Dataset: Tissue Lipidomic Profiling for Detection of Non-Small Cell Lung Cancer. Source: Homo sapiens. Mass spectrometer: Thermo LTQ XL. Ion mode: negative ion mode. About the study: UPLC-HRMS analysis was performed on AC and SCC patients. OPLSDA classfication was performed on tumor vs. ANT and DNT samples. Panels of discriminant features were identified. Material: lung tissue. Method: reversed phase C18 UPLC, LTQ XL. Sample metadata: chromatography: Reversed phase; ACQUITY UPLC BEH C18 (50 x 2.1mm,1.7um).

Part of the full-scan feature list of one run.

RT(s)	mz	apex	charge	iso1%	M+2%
209	650.4407	6.3e4	-	-	-
209	487.0015	6.3e4	-	-	-
209	569.0237	5.8e4	-	-	-
209	342.9820	5.6e4	-	-	-
209	139.8716	5.5e4	-	-	-
209	408.8228	4.9e4	-	-	-
209	419.0317	4.6e4	-	-	-
209	259.8128	4.3e4	-	-	-
210	197.8071	2.5e5	-	-	-
210	195.8100	1.9e5	-	-	-
210	624.4243	1.2e5	-	-	-
210	242.8519	9.8e4	-	-	-
210	286.9923	9.2e4	-	-	-
210	573.3195	6.8e4	-	-	-
210	472.8335	6.2e4	-	-	-
210	207.0039	6.0e4	-	-	-
210	366.9834	5.6e4	-	-	-
210	236.8624	5.2e4	-	-	-
210	567.0078	5.2e4	-	-	-
210	519.0254	5.1e4	-	-	-
210	449.0231	4.8e4	-	-	-
210	499.0203	4.8e4	-	-	-
210	563.0141	4.8e4	-	-	-
210	538.9952	4.7e4	-	-	-
210	248.9789	4.7e4	-	-	-
210	453.0172	4.6e4	-	-	-
210	334.9776	4.4e4	-	-	-
210	565.0106	4.3e4	-	-	-
210	112.9883	4.2e4	-	-	-
210	287.0121	4.2e4	-	-	-
210	527.0139	4.0e4	-	-	-
210	225.0610	3.9e4	-	-	-
210	380.9793	3.8e4	-	-	-
212	199.8041	1.1e5	-	-	-
212	265.8771	1.1e5	-	-	-
212	424.9861	5.8e4	-	-	-
212	261.8127	4.6e4	-	-	-
212	414.9826	4.4e4	-	-	-
212	459.0077	4.4e4	-	-	-
214	169.0509	4.4e4	-	-	-
215	507.3514	1.2e5	-	-	-
217	605.4059	2.7e5	1	35	-
217	212.9784	3.8e4	-	-	-
219	583.3770	1.2e5	-	-	-
219	320.9778	3.8e4	-	-	-
219	597.0184	3.4e4	-	-	-
220	548.3779	2.5e5	1	41	-
220	536.3722	2.1e5	1	32	-
220	562.3875	7.2e4	-	-	-
220	155.0353	4.1e4	-	-	-
220	265.0103	3.4e4	-	-	-
220	316.8009	3.3e4	-	-	-
220	553.0105	2.9e4	-	-	-
222	210.9987	3.8e4	-	-	-
222	842.5560	3.6e4	-	-	-
222	498.9833	3.3e4	-	-	-
224	186.1126	4.2e4	-	-	-
224	130.0497	4.0e4	-	-	-
224	419.0133	3.7e4	-	-	-
224	500.9795	3.3e4	-	-	-
225	129.0180	3.0e4	-	-	-
227	218.8163	3.6e4	-	-	-
227	249.9777	2.8e4	-	-	-
229	124.0391	3.4e4	-	-	-
229	204.0506	3.3e4	-	-	-
229	242.1758	3.1e4	-	-	-
231	415.0195	2.6e4	-	-	-
232	691.5034	1.0e5	1	47	-
232	271.2279	3.1e4	-	-	-
234	791.4873	8.1e4	1	65	-
234	432.3608	5.1e4	-	-	-
234	150.0008	4.5e4	-	-	-
234	269.2121	3.7e4	-	-	-
234	243.0442	3.7e4	-	-	-
234	477.0171	2.9e4	-	-	-
236	619.0221	3.3e4	-	-	-
236	160.8473	3.1e4	-	-	-
239	767.4869	1.6e5	-	-	-
239	607.4217	4.6e4	-	-	-
241	636.4612	1.4e5	1	45	-
241	694.4665	1.1e5	-	-	-
243	717.5191	1.9e5	1	36	-
243	610.4451	1.1e5	-	-	-
244	768.4902	6.7e4	-	-	-
246	546.3928	2.0e5	1	32	-
246	474.3620	1.1e5	-	-	-
246	608.3933	6.1e4	-	-	-
246	250.7820	4.0e4	-	-	-
246	429.0165	3.5e4	-	-	-
248	520.3769	1.4e5	-	-	-
248	322.9776	3.5e4	-	-	-
248	325.0087	3.2e4	-	-	-
248	206.8539	3.1e4	-	-	-
248	242.1758	2.8e4	-	-	-
249	274.9760	4.8e4	-	-	-
249	520.9856	3.2e4	-	-	-
251	637.4323	6.4e4	-	-	-
251	330.7939	4.3e4	-	-	-
251	398.2334	3.1e4	-	-	-
251	281.7934	3.0e4	-	-	-
255	190.8416	3.3e4	-	-	-
256	257.8188	3.6e4	-	-	-
256	144.0655	3.4e4	-	-	-
256	249.9776	3.2e4	-	-	-
260	381.3372	1.7e5	-	-	-
260	355.3216	1.2e5	-	-	-
261	621.4370	1.4e5	1	38	-
261	792.4922	5.0e4	-	-	-
261	820.5704	3.4e4	-	-	-
261	127.0000	3.1e4	-	-	-
265	223.0277	2.7e5	-	-	-
265	446.3765	1.9e5	1	34	-
265	313.0783	8.7e4	-	-	-
265	795.1661	6.4e4	-	-	-
265	794.1692	6.3e4	-	-	-
265	241.0561	4.4e4	-	-	-
265	284.9804	3.6e4	-	-	-
266	744.4906	9.7e4	-	-	-
266	240.0580	6.8e4	-	-	-
266	793.1681	6.4e4	-	-	-
266	149.0084	6.2e4	-	-	-
266	149.8862	4.6e4	-	-	-
266	498.9836	3.3e4	-	-	-
268	705.5191	7.8e4	-	-	-
268	261.8643	5.3e4	-	-	-
268	215.8370	4.9e4	-	-	-
268	236.8624	4.0e4	-	-	-
268	255.8219	3.7e4	-	-	-
268	234.1575	3.6e4	-	-	-
268	429.0168	3.3e4	-	-	-
268	145.9406	3.3e4	-	-	-
270	617.0046	3.4e4	-	-	-
270	148.9055	3.4e4	-	-	-
272	867.5187	2.4e5	1	58	-
272	239.0767	5.6e4	-	-	-
272	854.4981	4.9e4	-	-	-
272	154.9726	3.4e4	-	-	-
272	249.9776	3.1e4	-	-	-
275	763.5608	2.2e5	1	51	-
275	872.5454	4.9e4	-	-	-
277	262.8796	4.7e4	-	-	-
277	287.0121	3.7e4	-	-	-
277	144.8703	3.6e4	-	-	-
277	112.9883	3.6e4	-	-	-
277	443.0134	3.5e4	-	-	-
277	161.0444	3.3e4	-	-	-
277	380.9794	3.3e4	-	-	-
277	520.9858	3.3e4	-	-	-
277	336.9731	3.0e4	-	-	-
277	416.9802	2.9e4	-	-	-
278	652.4561	1.8e5	1	39	-
278	731.5350	4.7e4	-	-	-
278	472.9859	4.3e4	-	-	-
278	601.1604	3.8e4	-	-	-
278	165.8355	3.4e4	-	-	-
278	395.0124	3.3e4	-	-	-
280	837.4904	7.1e4	-	-	-
280	521.0048	5.3e4	-	-	-
280	869.4285	4.3e4	-	-	-
280	204.0506	3.9e4	-	-	-
280	378.9832	3.8e4	-	-	-
282	905.5191	2.7e5	1	54	18
282	735.5298	7.0e4	-	-	-
282	234.1575	3.6e4	-	-	-
282	536.9989	3.6e4	-	-	-
282	320.9778	3.5e4	-	-	-
282	325.0089	3.2e4	-	-	-
285	843.5187	1.9e5	1	54	-
285	146.9072	7.3e4	-	-	-
285	234.9831	3.6e4	-	-	-
285	511.0199	3.4e4	-	-	-
287	830.4985	6.3e4	-	-	-
287	746.4983	5.4e4	-	-	-
287	178.9765	4.6e4	-	-	-
288	848.5451	2.6e5	1	55	17
290	557.4573	1.2e5	-	-	-
290	460.9866	3.7e4	-	-	-
292	761.5453	1.2e5	1	45	-
292	564.4031	8.5e4	-	-	-
292	226.9779	6.5e4	-	-	-
294	180.8779	1.3e5	-	-	-
295	150.0008	4.0e4	-	-	-
295	261.8127	3.7e4	-	-	-
297	369.3372	5.3e4	-	-	-
297	204.8964	4.4e4	-	-	-
297	581.0037	3.6e4	-	-	-
297	394.9765	3.6e4	-	-	-
299	112.9809	5.5e4	-	-	-
299	459.0078	4.2e4	-	-	-
299	174.8639	4.0e4	-	-	-
299	250.8837	3.8e4	-	-	-
302	855.5039	1.2e5	1	54	-
302	143.0353	4.2e4	-	-	-
302	419.0132	4.1e4	-	-	-
302	281.0021	3.9e4	-	-	-
304	898.5606	2.5e5	1	66	-
304	594.4351	1.0e5	-	-	-
304	717.4712	6.3e4	-	-	-
304	124.8844	4.0e4	-	-	-
304	322.9777	3.8e4	-	-	-
